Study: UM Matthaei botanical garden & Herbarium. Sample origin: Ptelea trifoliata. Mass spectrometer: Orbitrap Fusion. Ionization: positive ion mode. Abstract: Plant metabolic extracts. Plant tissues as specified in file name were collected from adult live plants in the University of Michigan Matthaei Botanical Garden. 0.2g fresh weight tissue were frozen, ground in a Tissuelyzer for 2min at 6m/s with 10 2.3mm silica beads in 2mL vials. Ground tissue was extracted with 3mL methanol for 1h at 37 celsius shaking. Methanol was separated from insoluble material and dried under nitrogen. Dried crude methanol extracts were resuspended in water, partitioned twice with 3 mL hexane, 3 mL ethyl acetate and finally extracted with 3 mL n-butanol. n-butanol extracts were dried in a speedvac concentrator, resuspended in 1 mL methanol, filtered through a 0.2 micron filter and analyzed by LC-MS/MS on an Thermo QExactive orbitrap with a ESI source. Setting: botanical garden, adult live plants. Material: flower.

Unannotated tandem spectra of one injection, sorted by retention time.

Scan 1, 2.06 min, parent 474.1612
139.0389	34
181.0861	49
202.0500	112
220.0620	26
230.0442	70
234.0759	63
248.0555	59
262.0709	642
280.0813	999
312.1068	36
345.1288	47
442.1341	54

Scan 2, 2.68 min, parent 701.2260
82.9140	36
192.0755	35
282.1696	35
326.1577	42
335.3586	47
335.4003	139
355.0998	884
355.1411	61
369.1153	999
410.8973	39
424.3976	40
441.3011	40
655.1211	42
691.1937	43

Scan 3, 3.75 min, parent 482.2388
248.0550	41
284.1652	26
302.1021	872
302.1368	66
302.1708	103
320.1135	254
320.1527	41
320.1850	999
464.1550	300
482.2383	529

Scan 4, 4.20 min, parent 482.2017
135.1146	22
248.0539	137
248.0903	388
274.1068	23
302.1025	87
302.1380	999
320.1122	564
320.1492	722
332.1128	111
350.1230	24
482.2063	572

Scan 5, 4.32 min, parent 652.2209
288.1226	75
309.0990	13
310.1047	43
311.1133	45
312.1202	285
452.7723	10
472.1556	30
474.1730	392
489.1587	98
490.1682	490
575.9476	12
652.2202	999

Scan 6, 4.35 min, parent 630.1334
129.0546	45
219.0174	27
234.0760	58
288.1227	999
303.0497	164
306.1331	112
334.0620	60
377.0166	24
419.0284	26
450.1755	844
468.1861	316
476.0781	64
485.0386	28
612.2281	52

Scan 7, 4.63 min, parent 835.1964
165.0548	24
219.0173	117
237.0279	115
293.0331	47
317.0327	53
321.0271	24
329.0324	48
335.0439	46
347.0422	29
361.0599	22
419.0641	488
437.0750	999
455.0855	653
478.1021	47

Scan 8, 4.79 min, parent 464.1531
246.0760	31
270.0760	23
300.1227	152
302.1021	999
464.1543	436

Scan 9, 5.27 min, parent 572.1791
234.0757	37
250.0165	48
288.1230	76
322.0376	231
354.0637	465
410.1263	999
572.1788	124

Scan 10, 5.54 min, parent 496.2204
104.1073	48
184.0732	62
258.1121	23
262.1070	63
284.1277	21
286.1074	168
300.1219	73
301.1303	22
316.1208	43
316.1539	999
334.1644	262
478.1828	62

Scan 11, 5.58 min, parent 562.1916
296.2004	88
314.1361	66
314.2109	620
360.1446	15
382.1251	25
384.1422	58
453.0997	23
454.1035	63
476.1887	125
518.1991	631
562.1889	999

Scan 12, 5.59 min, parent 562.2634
296.2000	42
314.1356	99
314.2110	337
384.1394	26
454.1047	32
476.1885	199
518.1992	999

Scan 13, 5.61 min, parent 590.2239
93.0703	21
107.0858	21
136.0621	70
273.0992	26
288.1227	999
300.1223	139
450.1743	57
590.2239	128

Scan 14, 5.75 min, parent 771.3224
136.0614	45
152.0570	26
262.1073	26
300.1222	154
316.1541	999
334.1645	244

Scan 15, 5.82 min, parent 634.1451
288.1230	49
288.1955	143
296.2018	69
314.2108	279
330.1327	59
332.2218	999
332.2607	66
430.1169	96
446.1112	63
478.1024	64
548.1429	678
548.2197	52
566.1587	62
590.1581	86

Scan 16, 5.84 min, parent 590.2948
93.0703	49
107.0855	55
136.0617	207
270.1862	176
288.1240	70
288.1956	999
300.1249	31
314.2115	54
316.1555	36
316.2255	30
332.2226	261
335.3907	31
546.1843	51
590.2969	95

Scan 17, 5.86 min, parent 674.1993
109.0888	20
167.0059	23
234.0775	20
246.0758	681
254.8125	20
288.1225	178
300.1228	211
372.1423	101
426.1545	999
450.1544	31
534.1918	64
562.9567	23
658.6434	23
670.4724	31

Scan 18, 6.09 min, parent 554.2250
232.0969	102
288.1589	161
306.1696	999
318.0252	39
334.0373	44
335.0408	48
336.0357	143
390.1003	44
391.1023	46
392.1004	215

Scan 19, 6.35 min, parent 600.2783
82.9226	75
88.9214	58
107.1123	52
119.9189	51
129.0662	55
143.1208	62
145.0798	64
224.2004	69
300.1228	189
335.0294	72
526.2036	672
600.2757	999

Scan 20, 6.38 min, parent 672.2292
216.0656	60
234.0758	67
243.1014	135
246.0759	999
268.0958	23
286.1071	37
300.1230	697
476.1699	114
672.2288	112

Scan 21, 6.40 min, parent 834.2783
239.2365	90
243.2103	68
261.2209	263
300.1229	722
301.1260	440
313.2735	999
335.2574	682
428.1317	153
429.1355	153
539.2890	133
561.2713	121
573.4876	424
574.4904	64
591.4940	81

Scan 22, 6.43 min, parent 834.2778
239.2360	56
243.2108	40
261.2213	184
300.1229	999
301.1262	725
313.2734	672
322.1053	61
335.2577	474
428.1313	219
429.1342	234
539.2891	76
561.2701	76
573.4866	273
591.4974	52

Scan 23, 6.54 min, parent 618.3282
298.2162	265
300.1230	133
301.1258	111
302.1282	105
316.1517	26
316.2269	999
618.3297	42

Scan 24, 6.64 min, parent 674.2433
88.0006	24
125.1170	22
300.1219	146
301.1263	114
302.1295	59
316.1541	999
317.1588	38
337.6653	27
343.0366	26
534.1950	45

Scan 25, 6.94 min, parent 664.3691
270.1847	51
288.1249	22
288.1955	342
298.2162	257
300.1221	58
316.2268	999

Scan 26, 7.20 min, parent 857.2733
300.1228	999
322.1047	159
440.1313	495

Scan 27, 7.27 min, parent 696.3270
248.0919	35
287.1148	30
300.1229	45
302.1384	999
320.1490	154
330.1332	291
348.1435	63
560.2512	36
678.3104	34

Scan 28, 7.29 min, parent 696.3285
248.0916	43
276.0867	38
287.1145	41
300.1227	50
302.1383	999
320.1488	176
330.1331	721
348.1438	154
560.2496	23
678.3113	27

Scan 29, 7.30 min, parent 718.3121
269.0630	108
297.0943	89
300.1227	420
302.1382	203
309.0974	53
316.1552	41
324.1206	104
326.1364	237
330.1335	369
342.1301	91
354.1313	395
504.1857	72
532.1807	39
600.2403	999

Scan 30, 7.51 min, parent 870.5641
300.1230	38
459.2185	33
460.2250	25
492.2503	31
519.2390	127
520.2451	85
531.2383	119
533.2543	49
548.2789	69
591.2593	116
592.2675	228
593.2756	37
838.5411	33
870.5640	999

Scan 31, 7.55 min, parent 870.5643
459.2171	31
460.2256	28
492.2514	25
519.2386	127
520.2461	88
531.2388	125
533.2540	46
548.2784	67
560.2408	18
591.2597	109
592.2673	240
593.2758	30
838.5380	34
870.5638	999

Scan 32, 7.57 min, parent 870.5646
300.1230	20
459.2175	33
460.2246	23
492.2511	34
519.2387	137
520.2461	91
531.2387	122
533.2541	57
548.2779	66
591.2594	115
592.2672	250
593.2750	34
838.5375	37
870.5638	999

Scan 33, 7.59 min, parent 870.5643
459.2172	36
460.2243	26
492.2515	29
519.2386	110
520.2463	92
531.2385	124
533.2543	49
548.2780	61
560.2401	17
591.2595	104
592.2673	225
593.2759	31
838.5402	30
870.5638	999

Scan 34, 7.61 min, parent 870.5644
459.2177	33
460.2251	24
492.2516	29
519.2385	134
520.2460	89
531.2386	134
533.2543	53
548.2781	65
560.2420	17
591.2599	110
592.2672	243
593.2755	25
838.5377	36
870.5638	999

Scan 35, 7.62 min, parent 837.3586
81.0704	24
95.0859	22
300.1228	999
313.2735	136
314.2768	105
335.2584	30
336.2615	36
337.2721	53
338.2768	51
423.1544	37
575.4985	23
576.5044	61

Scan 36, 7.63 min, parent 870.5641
459.2178	36
460.2241	25
492.2518	30
519.2383	135
520.2462	90
531.2387	132
533.2541	62
548.2780	65
560.2401	18
591.2599	114
592.2672	247
593.2753	33
838.5383	33
870.5637	999

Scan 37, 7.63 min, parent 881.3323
300.1227	999
316.1539	617
334.1643	139

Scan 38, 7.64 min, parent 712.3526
262.1072	130
316.1540	39
317.1574	28
318.1695	189
336.1800	999

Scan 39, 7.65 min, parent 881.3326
300.1227	999
316.1540	565
334.1643	136

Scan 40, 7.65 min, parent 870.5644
459.2173	31
460.2249	23
492.2515	26
519.2384	122
520.2459	87
531.2385	118
533.2539	56
548.2775	62
560.2408	16
591.2598	99
592.2672	233
593.2753	37
838.5388	33
870.5636	999

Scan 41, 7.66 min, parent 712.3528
262.1072	109
316.1540	70
317.1573	55
318.1694	209
336.1801	999

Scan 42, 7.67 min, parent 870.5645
459.2171	34
460.2251	24
492.2516	31
519.2383	129
520.2465	91
531.2386	122
533.2540	56
548.2775	65
591.2594	110
592.2670	250
593.2746	41
594.2785	19
838.5406	31
870.5637	999

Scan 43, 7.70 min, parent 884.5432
300.1227	36
474.2035	35
533.2180	193
534.2252	94
545.2180	359
546.2213	35
547.2335	109
562.2569	78
574.2202	46
605.2390	377
606.2457	288
607.2536	45
852.5176	79
884.5433	999

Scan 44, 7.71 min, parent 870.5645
459.2169	34
460.2242	25
492.2525	30
519.2387	129
520.2466	96
531.2388	122
533.2543	63
548.2776	65
560.2419	19
591.2600	109
592.2672	255
593.2743	47
838.5370	30
870.5639	999

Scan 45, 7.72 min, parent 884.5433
474.2046	32
517.2233	29
533.2179	175
534.2253	95
545.2179	345
546.2220	32
547.2332	98
562.2568	72
574.2200	43
605.2389	362
606.2457	275
607.2542	42
852.5172	78
884.5432	999

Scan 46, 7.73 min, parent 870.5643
459.2168	33
460.2257	23
492.2522	29
519.2387	124
520.2460	90
531.2386	118
533.2546	53
548.2780	62
560.2408	18
591.2598	110
592.2670	250
593.2745	39
838.5367	34
870.5638	999

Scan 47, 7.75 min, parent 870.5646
459.2169	30
460.2245	24
492.2518	25
519.2385	123
520.2463	90
531.2386	124
533.2542	52
548.2778	65
560.2428	17
591.2598	108
592.2670	238
593.2737	38
838.5377	34
870.5636	999

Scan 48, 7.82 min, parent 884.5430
474.2035	38
530.2303	34
533.2178	186
534.2249	92
545.2177	332
546.2233	41
547.2334	103
562.2567	73
574.2198	50
605.2388	387
606.2455	309
607.2535	51
852.5167	76
884.5429	999

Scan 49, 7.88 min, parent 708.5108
300.1234	30
316.1533	27
383.1389	22
439.2028	119
495.2655	927
551.3283	999
607.3905	900
663.4528	608
670.4429	22

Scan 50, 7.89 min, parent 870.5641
459.2175	36
460.2254	27
492.2514	28
519.2385	130
520.2461	88
531.2385	126
533.2540	61
548.2776	66
560.2421	19
591.2597	113
592.2669	251
593.2742	35
838.5355	35
870.5635	999

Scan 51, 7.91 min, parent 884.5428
474.2048	32
517.2225	32
533.2181	175
534.2248	94
545.2181	345
546.2220	39
547.2336	101
562.2573	69
574.2194	41
605.2391	368
606.2457	285
607.2547	51
852.5168	72
884.5434	999

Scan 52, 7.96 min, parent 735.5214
59.0499	41
131.1066	55
177.0882	815
193.1195	739
207.0987	234
209.1503	25
223.1299	999
239.1608	61
253.1405	221
267.1552	36
269.1717	148
309.2036	23
339.2136	31

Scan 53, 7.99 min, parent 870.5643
459.2171	31
460.2241	22
492.2513	26
519.2384	121
520.2461	88
531.2388	116
533.2548	53
548.2776	63
560.2411	17
591.2598	106
592.2671	247
593.2749	35
838.5388	33
870.5638	999

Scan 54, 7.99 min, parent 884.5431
474.2035	28
517.2230	29
533.2177	161
534.2246	81
545.2179	316
546.2233	33
547.2330	92
562.2568	65
574.2190	39
605.2388	356
606.2457	290
607.2549	48
852.5168	69
884.5430	999

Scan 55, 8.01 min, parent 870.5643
459.2162	34
460.2243	25
492.2515	26
519.2385	125
520.2461	85
531.2386	124
533.2541	52
548.2777	65
560.2422	17
591.2598	112
592.2669	231
593.2753	36
838.5402	36
870.5638	999

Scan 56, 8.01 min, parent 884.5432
473.1949	32
517.2225	34
533.2175	181
534.2248	99
545.2179	356
546.2228	39
547.2335	114
562.2569	77
574.2196	49
605.2388	372
606.2456	310
607.2539	49
852.5175	76
884.5428	999

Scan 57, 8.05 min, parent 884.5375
133.0859	44
474.2038	36
533.2177	173
534.2247	87
545.2178	361
546.2225	41
547.2335	113
562.2567	72
574.2198	46
605.2387	374
606.2455	305
607.2545	57
852.5173	73
884.5428	999

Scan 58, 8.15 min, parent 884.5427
517.2235	32
530.2302	33
533.2178	182
534.2250	93
545.2176	348
546.2244	36
547.2334	124
562.2567	73
574.2183	46
605.2389	389
606.2457	313
607.2546	69
852.5172	73
884.5428	999

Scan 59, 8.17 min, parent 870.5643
459.2173	37
460.2242	32
492.2520	30
519.2386	134
520.2466	96
531.2386	133
533.2537	59
548.2773	63
560.2419	21
591.2597	119
592.2668	274
593.2750	39
838.5352	36
870.5637	999

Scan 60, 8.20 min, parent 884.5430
474.2042	32
517.2234	32
530.2289	32
533.2174	178
534.2245	87
545.2179	359
547.2332	118
562.2567	73
574.2206	48
605.2390	368
606.2456	313
607.2537	73
852.5179	72
884.5428	999
